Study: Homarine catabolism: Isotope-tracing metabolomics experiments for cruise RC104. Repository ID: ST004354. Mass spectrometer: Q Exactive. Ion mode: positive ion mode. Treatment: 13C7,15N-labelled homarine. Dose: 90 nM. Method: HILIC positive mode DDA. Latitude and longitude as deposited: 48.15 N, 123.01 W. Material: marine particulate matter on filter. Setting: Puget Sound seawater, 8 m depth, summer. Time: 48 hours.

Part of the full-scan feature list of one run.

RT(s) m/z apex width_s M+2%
616 162.1122 2.7e6 24 -
616 135.0371 6.7e5 10 -
616 179.0734 1.5e5 22 -
616 134.9008 1.1e5 11 -
616 138.0549 8.0e4 16 -
617 146.1173 4.5e6 18 -
617 135.0190 1.4e5 4 -
617 160.1330 1.3e5 17 -
617 120.0240 1.1e5 13 -
618 135.0758 1.6e5 11 -
619 134.9648 9.2e4 8 -
620 163.1155 2.1e5 22 -
620 287.0435 9.2e4 60 -
620 497.0590 9.2e4 36 -
620 877.0677 8.3e4 31 -
622 129.0658 2.3e7 17 -
622 717.0599 2.0e6 66 -
622 712.0664 5.4e5 42 -
622 553.0579 4.1e5 48 -
622 144.0653 2.9e5 31 -
622 710.0692 2.3e5 40 -
622 100.0396 2.2e5 18 -
623 130.0628 2.5e5 16 -
623 874.0725 1.8e5 34 -
623 499.0560 1.1e5 38 -
624 605.0621 1.3e5 20 -
624 135.0765 7.7e4 10 -
625 236.1488 1.6e7 20 1
625 713.0657 4.5e6 65 76
625 552.0595 4.8e5 42 -
625 707.0748 4.6e5 61 -
625 716.0600 3.3e5 46 -
625 444.0560 1.8e5 48 -
625 550.0623 1.7e5 45 -
626 721.0541 2.8e5 56 -
626 875.0710 1.5e5 35 -
626 556.0534 1.4e5 47 -
626 393.0498 1.1e5 48 -
626 237.1460 1.1e5 16 -
626 549.0640 7.7e4 17 -
628 711.0687 3.9e6 63 -
628 719.0570 8.2e5 68 -
628 85.0765 3.2e5 72 -
628 181.0373 1.6e5 59 -
628 607.0591 1.6e5 24 43
628 876.0692 1.4e5 29 -
628 339.0480 9.1e4 36 -
628 418.5527 7.3e4 28 -
629 709.0718 1.8e6 65 -
629 187.1075 1.6e6 20 -
629 340.0467 4.8e5 59 -
629 554.0564 3.6e5 44 -
629 446.0530 2.3e5 46 -
629 555.0550 2.2e5 53 -
629 718.0566 1.4e5 52 -
629 871.0768 1.1e5 34 -
629 283.0495 8.5e4 69 -
629 445.0545 7.3e4 35 -
629 501.0532 7.3e4 48 -
630 872.0756 1.6e5 39 -
630 148.0966 1.3e5 15 -
630 606.0608 9.4e4 33 -
630 870.0783 7.8e4 21 -
630 723.0509 7.3e4 46 -
631 338.0496 5.6e5 60 -
631 177.0433 4.7e5 61 -
631 179.0403 4.6e5 55 -
631 873.0741 1.8e5 35 -
631 448.0501 1.4e5 46 -
633 551.0610 2.8e5 52 -
633 391.0527 1.2e5 47 -
633 447.0514 7.1e4 23 -
634 122.0965 6.2e5 291 -
635 285.0465 1.5e5 57 -
636 272.1335 1.2e6 18 2
636 161.0919 9.1e5 30 -
636 336.0525 2.7e5 58 -
636 195.0762 2.1e5 16 -
636 342.0438 1.7e5 59 -
636 98.0604 1.3e5 33 -
636 97.0287 1.0e5 19 -
636 169.0275 9.7e4 58 -
636 93.0550 9.0e4 16 -
638 203.0967 3.7e5 17 -
638 255.1070 3.2e5 18 -
638 300.1648 1.8e5 18 -
638 202.0933 1.0e5 16 -
638 163.0599 7.3e4 16 -
646 90.0554 1.4e5 24 -
647 176.0915 2.3e5 32 -
647 166.0530 7.1e4 51 -
650 329.1337 1.2e5 34 -
651 289.1389 1.4e5 16 -
652 176.1279 1.5e6 18 -
655 190.1071 2.7e5 36 -
655 170.9934 8.8e4 48 -
655 204.1228 7.9e4 42 -
656 207.9832 1.0e5 71 -
659 159.0762 3.5e6 16 1
659 156.0323 4.2e5 59 -
659 192.1228 3.6e5 16 -
659 152.9829 2.2e5 87 -
659 275.1345 1.1e5 36 -
659 140.0105 6.8e4 40 -
660 247.0574 1.2e6 37 1
661 162.0759 4.2e5 39 12
661 168.0960 1.8e5 27 -
661 164.0916 1.8e5 27 -
661 98.9845 1.7e5 38 -
661 174.0871 1.6e5 18 -
661 347.1443 1.5e5 29 -
661 219.9598 8.2e4 72 -
661 167.0863 7.0e4 19 -
665 252.1436 3.2e7 18 1
665 169.0930 1.3e6 39 -
665 194.0095 6.8e5 70 -
665 168.0897 3.0e5 27 -
665 154.9800 1.8e5 84 -
665 114.5585 1.4e5 101 -
665 164.9596 1.0e5 77 -
665 181.9861 9.1e4 70 -
665 278.1400 8.9e4 18 -
665 166.9567 8.5e4 75 -
665 151.0825 7.6e4 26 -
666 300.1310 1.0e6 19 -
666 253.1409 1.9e5 16 -
666 104.0741 1.2e5 24 -
666 205.9861 1.0e5 62 -
667 179.0404 2.7e5 13 -
667 101.1076 7.2e4 51 -
669 183.9832 9.7e4 59 -
669 254.1508 6.8e4 16 -
670 195.0103 7.6e4 74 -
671 217.1180 1.0e5 16 -
673 85.0765 4.9e5 60 -
673 209.9869 1.6e5 47 -
673 111.0393 8.2e4 38 -
674 198.0038 1.1e5 66 -
674 211.9840 1.1e5 52 -
674 413.6705 8.4e4 22 -
675 179.0733 7.5e6 18 4
675 198.0103 6.3e5 57 -
675 196.0066 5.0e5 71 -
675 117.0547 4.9e5 16 -
675 168.9604 9.3e4 35 -
675 170.9934 9.1e4 13 -
676 111.0918 1.3e6 59 -
676 193.0527 4.8e5 25 -
676 156.9838 4.0e5 49 -
678 245.1128 3.8e6 19 1
678 220.1176 6.8e4 29 -
680 200.0074 1.9e5 52 -
680 158.9809 1.3e5 59 -
684 120.0656 2.0e5 40 -
684 183.0336 1.3e5 41 -
684 75.1004 8.4e4 407 -
685 258.1097 5.4e6 15 1
685 182.0327 1.2e6 41 42
685 141.0062 3.3e5 32 34
685 82.0142 1.1e5 11 -
685 159.0168 1.0e5 44 -
685 145.1334 8.5e4 15 -
685 206.1021 7.7e4 26 -
686 132.0767 1.7e6 15 -
689 159.0763 1.3e6 15 1
689 126.0219 1.0e6 16 4
689 90.0918 1.0e6 24 -
689 90.0554 8.8e5 18 -
691 209.0476 2.4e6 23 4
691 104.1072 1.9e6 18 -
691 148.0425 2.3e5 17 5
691 204.1228 1.1e5 22 -
692 130.0470 1.2e5 15 -
692 230.0441 9.6e4 10 -
692 182.0235 8.6e4 17 -
692 194.0773 7.7e4 15 -
693 115.1231 3.8e5 810 -
695 124.0411 1.1e6 179 -
695 202.1072 1.3e5 22 -
695 282.1179 8.2e4 22 -
697 123.0403 8.2e6 179 15
697 333.1287 1.0e6 20 -
697 82.0143 2.1e5 23 -
698 181.0306 5.5e5 41 -
698 183.0283 1.5e5 38 -
698 225.0204 9.1e4 45 -
700 164.0666 6.9e6 176 16
700 165.0675 9.0e5 176 7
700 180.0442 4.8e5 178 -
700 182.0329 1.8e5 14 -
700 312.9998 1.5e5 41 -
700 199.0412 9.8e4 35 -
701 147.0762 1.2e6 20 1
701 84.0449 1.5e5 17 -
701 275.0708 1.0e5 14 -
702 130.0498 7.6e5 20 -
702 239.0210 7.8e4 35 -
711 146.0922 1.2e5 18 -
711 133.0607 1.2e5 25 -
713 166.0460 5.7e5 37 -
716 82.0143 1.7e5 21 -
718 166.0460 5.6e5 50 -
719 90.0554 3.7e5 17 -
719 360.1495 1.5e5 20 -
725 87.0445 7.0e4 15 -
726 104.0709 8.3e5 18 -
726 216.0629 6.9e5 18 2
726 106.0501 2.0e5 24 -
726 86.0605 1.0e5 21 -
726 175.0711 7.5e4 21 -
729 154.0740 2.8e5 24 -
729 252.0825 2.0e5 25 16
729 365.1049 1.3e5 11 -
729 227.0336 9.6e4 25 -
729 152.0673 6.9e4 15 -
730 148.0602 7.5e6 25 2
730 130.0498 1.6e6 24 2
730 84.0449 8.6e5 24 3
730 153.0770 4.8e5 24 -
730 149.0573 4.5e5 22 10
730 102.0552 3.2e5 24 4
730 151.0703 1.8e5 15 -
730 211.0561 1.6e5 25 14
730 152.0736 8.7e4 15 -
732 135.0665 7.7e4 24 -
732 88.0583 7.3e4 25 -
733 82.0142 1.6e5 8 -
733 76.0399 1.4e5 21 -
733 89.1077 7.0e4 170 -
735 131.0468 8.3e4 24 -
744 176.1028 1.5e5 17 -
746 184.0731 2.3e6 29 1
746 336.0953 1.8e5 21 -
746 261.1077 1.3e5 17 -
746 159.0763 8.1e4 18 -
751 522.2023 6.8e4 36 -
753 82.0143 1.7e5 27 -
762 173.0208 1.1e5 32 -
764 161.1283 1.2e5 22 -
764 98.9845 1.1e5 36 -
765 134.0447 3.1e5 29 -
766 122.0064 1.4e5 101 -
769 135.0473 1.7e6 4 -
769 118.0863 4.1e5 5 -
769 252.1437 2.8e5 4 -
769 132.1018 2.5e5 4 -
769 129.0658 2.2e5 5 -
769 138.0548 1.5e5 4 -
769 184.0300 7.5e4 5 -
776 434.1862 2.5e5 17 3
786 104.0709 2.0e5 50 -
794 303.1770 7.4e4 21 -
796 308.1157 1.1e5 19 7
797 335.0731 7.2e4 18 -
808 135.0473 5.5e5 5 -
808 132.1018 7.7e4 5 -
808 252.1437 6.8e4 5 -
812 82.0142 1.9e5 49 -
814 166.0459 5.8e5 59 -
821 280.1155 2.5e5 17 -
827 259.1471 1.8e5 179 -
829 62.0607 1.7e5 274 -
829 239.0210 7.3e4 105 -
832 116.0020 8.6e4 136 -
834 166.0459 5.8e5 35 -
834 104.0708 1.8e5 38 -
835 155.9816 1.5e5 113 -
836 100.0246 1.7e5 133 -
841 142.0540 6.8e4 181 -
842 197.0082 3.3e5 170 -
842 231.9826 8.2e4 105 -
843 82.0142 1.8e5 51 -
846 139.0177 2.8e6 181 -
848 122.0064 1.5e5 69 -
848 339.2637 7.5e4 176 -
848 199.0412 7.1e4 74 -
858 224.9787 7.0e4 10 -
859 215.0806 8.4e4 4 -
859 204.9944 6.8e4 9 -
866 135.0472 4.9e6 5 -
866 118.0863 8.9e5 5 -
866 132.1018 8.3e5 5 -
866 252.1437 5.3e5 5 -
866 146.0752 4.2e5 7 -
866 138.0547 3.7e5 5 -
866 276.1954 1.9e5 687 -
869 236.9849 1.0e5 35 -
869 338.3411 9.0e4 172 -
870 95.0442 2.0e5 434 -
870 144.9820 1.6e5 269 -
871 102.0341 1.7e5 205 -
871 60.0644 1.4e5 38 -
871 114.5585 1.3e5 194 -
873 133.0276 9.9e6 21 5
873 317.9905 4.9e5 29 -
873 366.9088 3.3e5 26 15
873 481.9027 2.9e5 22 20
873 333.9680 2.7e5 28 11
873 365.0108 2.3e5 16 -
873 596.8965 1.7e5 18 23
873 137.9830 1.5e5 29 -
873 111.0393 1.4e5 36 -
873 134.0247 7.7e4 23 -
873 249.0209 7.7e4 18 -
874 248.0212 6.2e6 20 9
874 363.0149 1.7e6 16 -
874 593.0025 1.4e6 16 22
874 230.9948 1.2e6 17 -
874 478.0088 1.1e6 16 16
874 465.9252 1.1e6 22 27
874 276.9641 9.0e5 32 13
874 707.9964 8.3e5 15 24
874 292.9415 4.9e5 31 -
874 580.9190 4.4e5 21 36
874 221.0074 4.0e5 38 -
874 695.9128 3.5e5 20 39
874 350.9312 3.4e5 26 22
874 822.9902 3.1e5 13 31
874 94.5458 1.8e5 357 -
874 810.9065 1.7e5 17 43
874 252.9766 1.5e5 28 -
874 368.9418 9.1e4 24 24
874 134.0269 7.8e4 21 -
874 460.9821 7.4e4 13 -
875 244.0233 2.0e6 39 12
875 391.9577 9.0e5 25 22
875 245.0241 2.4e5 36 -
875 407.9353 1.3e5 24 -
875 711.8901 1.1e5 20 -
875 232.9906 1.0e5 17 -
875 575.9761 9.7e4 14 -
875 319.9876 8.5e4 26 -
877 260.0008 7.9e5 39 -
877 294.9746 1.4e5 26 -
877 146.9801 7.4e4 231 -
878 97.0764 7.7e4 345 -
879 203.9977 1.4e5 41 7
879 122.5472 1.3e5 321 -
879 94.5471 9.8e4 422 -
881 202.9969 1.2e6 42 13
881 218.9744 4.8e5 39 -
884 204.9947 1.3e5 18 -
888 166.0459 4.2e5 24 -
900 215.0806 1.0e5 11 -
901 82.0142 1.6e5 18 -
913 166.0460 5.6e5 99 -
919 82.0143 1.7e5 24 -
922 224.9788 9.1e4 113 -
1003 133.0971 8.7e4 28 -
1026 166.0460 5.2e5 11 -
1045 166.0460 4.9e5 19 -
1054 95.0495 7.1e4 21 -
1063 166.0460 5.1e5 23 -
1073 95.0495 7.8e4 19 -
1095 318.1117 7.2e4 129 -
1097 163.1327 1.7e5 386 -
1100 135.0474 4.0e5 7 -
1100 95.0495 9.9e4 24 -
1115 95.0491 7.8e4 6 -
1120 147.1127 1.1e5 39 -
1120 84.0813 7.6e4 41 -
1126 182.0313 8.2e4 228 -
1126 95.0495 7.6e4 7 -
1151 95.0492 8.6e4 10 -
1153 163.1327 1.4e5 93 -
1158 95.0491 8.0e4 9 -
1161 95.0495 9.7e4 13 -
1174 95.0495 8.9e4 5 -
1178 175.1188 5.7e5 45 -
1182 166.0460 5.2e5 183 -
1193 95.0495 1.1e5 21 -
1204 95.0495 1.2e5 30 -
1214 96.0811 1.3e5 539 -
1220 195.9742 7.0e4 95 -
1235 122.0064 1.7e5 356 -
1247 95.0495 1.2e5 29 -
1259 149.0232 8.3e4 730 -
1264 166.0459 5.2e5 45 -
1265 95.0495 1.3e5 11 -
1269 89.1078 7.4e4 285 -
1302 95.0495 1.6e5 34 -
1309 166.0460 4.8e5 14 -
1313 95.0495 1.6e5 27 -
1319 92.0373 1.3e5 72 -
1334 339.2637 9.0e4 475 -
1376 143.0394 1.6e5 236 -
1381 165.0700 2.3e5 72 -
1382 95.0495 2.8e5 45 -
1383 119.0396 8.8e4 51 -
1387 182.0313 1.2e5 77 -
1389 125.0378 1.4e6 560 -
1390 95.0495 3.8e5 8 -
1390 183.0283 1.3e5 447 -
1391 84.0118 9.6e4 32 -
1393 95.0442 1.6e5 418 -
1394 123.0403 9.4e6 560 -
1394 124.0411 1.2e6 557 -
1394 391.2836 1.2e5 6 -
1395 181.0306 5.0e5 478 -
1395 197.0082 3.8e5 520 -
